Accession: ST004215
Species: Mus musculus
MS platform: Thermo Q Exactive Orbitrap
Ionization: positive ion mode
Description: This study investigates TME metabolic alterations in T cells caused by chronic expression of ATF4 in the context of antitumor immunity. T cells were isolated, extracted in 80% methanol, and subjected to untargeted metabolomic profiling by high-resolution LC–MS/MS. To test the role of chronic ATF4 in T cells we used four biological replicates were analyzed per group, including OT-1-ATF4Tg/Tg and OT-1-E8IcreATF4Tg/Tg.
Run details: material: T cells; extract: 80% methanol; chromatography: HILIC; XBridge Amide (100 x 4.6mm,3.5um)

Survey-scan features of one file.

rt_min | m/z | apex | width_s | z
20.36 | 244.066 | 3.4e4 | 62 | -
20.36 | 192.159 | 2.8e4 | 146 | -
20.36 | 164.128 | 2.4e4 | 40 | -
20.36 | 144.982 | 2.3e4 | 12 | -
20.36 | 189.179 | 1.9e4 | 24 | -
20.36 | 132.077 | 1.8e4 | 30 | -
20.39 | 148.088 | 3.3e4 | 46 | -
20.42 | 61.029 | 1.5e5 | 240 | -
20.42 | 162.112 | 1.0e5 | 125 | -
20.42 | 158.117 | 5.2e4 | 605 | -
20.42 | 231.133 | 3.4e4 | 90 | -
20.42 | 146.075 | 2.0e4 | 60 | -
20.42 | 217.154 | 1.7e4 | 176 | -
20.45 | 90.055 | 5.0e5 | 169 | -
20.45 | 199.039 | 2.4e4 | 123 | -
20.48 | 146.087 | 2.0e4 | 12 | -
20.51 | 342.180 | 1.8e4 | 113 | -
20.54 | 190.144 | 3.8e4 | 152 | -
20.54 | 118.083 | 3.6e4 | 14 | -
20.54 | 154.061 | 2.9e4 | 164 | -
20.57 | 136.076 | 2.5e5 | 393 | -
20.57 | 227.139 | 8.9e4 | 603 | -
20.57 | 202.107 | 4.9e4 | 293 | -
20.57 | 190.107 | 4.1e4 | 212 | -
20.57 | 142.086 | 3.8e4 | 212 | -
20.57 | 133.107 | 3.3e4 | 44 | -
20.57 | 196.118 | 3.2e4 | 115 | -
20.57 | 103.050 | 2.0e4 | 108 | -
20.57 | 197.092 | 1.8e4 | 126 | -
20.57 | 147.055 | 1.8e4 | 146 | -
20.57 | 150.091 | 1.7e4 | 300 | -
20.60 | 172.152 | 1.5e5 | 680 | -
20.60 | 200.176 | 1.8e4 | 69 | -
20.63 | 198.132 | 3.0e4 | 69 | -
20.63 | 121.076 | 1.7e4 | 127 | -
20.71 | 126.091 | 4.2e4 | 276 | -
20.71 | 110.096 | 1.9e4 | 126 | -
20.74 | 155.081 | 7.8e4 | 147 | -
20.74 | 180.159 | 7.1e4 | 202 | -
20.74 | 154.086 | 6.6e4 | 481 | -
20.74 | 181.097 | 5.5e4 | 672 | -
20.74 | 128.107 | 5.4e4 | 339 | -
20.74 | 112.076 | 3.5e4 | 319 | -
20.74 | 132.085 | 3.2e4 | 12 | -
20.74 | 163.112 | 2.7e4 | 117 | -
20.74 | 228.123 | 2.4e4 | 224 | -
20.74 | 192.102 | 2.0e4 | 202 | -
20.77 | 128.071 | 3.2e5 | 723 | 1
20.77 | 86.060 | 1.4e5 | 181 | -
20.77 | 183.113 | 1.2e5 | 306 | -
20.77 | 129.066 | 1.1e5 | 683 | -
20.77 | 211.144 | 1.1e5 | 664 | -
20.77 | 169.097 | 8.5e4 | 642 | -
20.77 | 141.066 | 7.0e4 | 684 | -
20.77 | 188.092 | 6.1e4 | 178 | -
20.77 | 156.102 | 4.7e4 | 212 | -
20.77 | 157.133 | 4.3e4 | 307 | -
20.77 | 150.076 | 2.3e4 | 85 | -
20.77 | 153.066 | 2.3e4 | 56 | -
20.77 | 232.154 | 2.0e4 | 92 | -
20.77 | 159.076 | 1.9e4 | 122 | -
20.77 | 233.078 | 1.8e4 | 76 | -
20.80 | 199.180 | 4.0e5 | 743 | -
20.80 | 197.128 | 2.5e5 | 149 | -
20.80 | 151.096 | 1.7e5 | 268 | -
20.80 | 172.097 | 1.5e5 | 144 | -
20.80 | 174.076 | 4.6e4 | 122 | -
20.80 | 170.117 | 4.0e4 | 281 | -
20.80 | 288.195 | 4.0e4 | 112 | -
20.80 | 138.055 | 3.4e4 | 122 | -
20.80 | 180.102 | 2.6e4 | 440 | -
20.80 | 201.072 | 2.5e4 | 44 | -
20.80 | 228.232 | 2.1e4 | 32 | -
20.80 | 131.085 | 2.0e4 | 133 | -
20.80 | 261.123 | 1.9e4 | 23 | -
20.80 | 217.118 | 1.9e4 | 76 | -
20.80 | 125.043 | 1.8e4 | 108 | -
20.80 | 244.165 | 1.7e4 | 49 | -
20.80 | 191.081 | 1.7e4 | 271 | -
20.83 | 158.081 | 6.8e4 | 140 | -
20.83 | 186.112 | 6.3e4 | 213 | -
20.83 | 272.185 | 4.7e4 | 112 | -
20.83 | 152.128 | 2.9e4 | 97 | -
20.83 | 218.138 | 2.8e4 | 110 | -
20.83 | 104.992 | 2.5e4 | 14 | -
20.86 | 114.091 | 8.3e4 | 142 | -
20.86 | 84.044 | 5.2e4 | 141 | -
20.86 | 214.143 | 2.4e4 | 242 | -
20.89 | 77.071 | 9.1e4 | 162 | -
20.89 | 213.159 | 4.0e4 | 213 | -
20.89 | 230.149 | 2.0e4 | 166 | -
20.89 | 152.100 | 1.8e4 | 30 | -
20.92 | 139.086 | 3.5e5 | 208 | -
20.92 | 151.086 | 1.7e5 | 291 | -
20.92 | 163.133 | 1.3e5 | 182 | -
20.92 | 111.055 | 8.6e4 | 416 | -
20.92 | 195.113 | 7.7e4 | 400 | -
20.92 | 172.133 | 4.2e4 | 276 | -
20.92 | 209.128 | 3.9e4 | 287 | -
20.92 | 199.090 | 3.6e4 | 218 | -
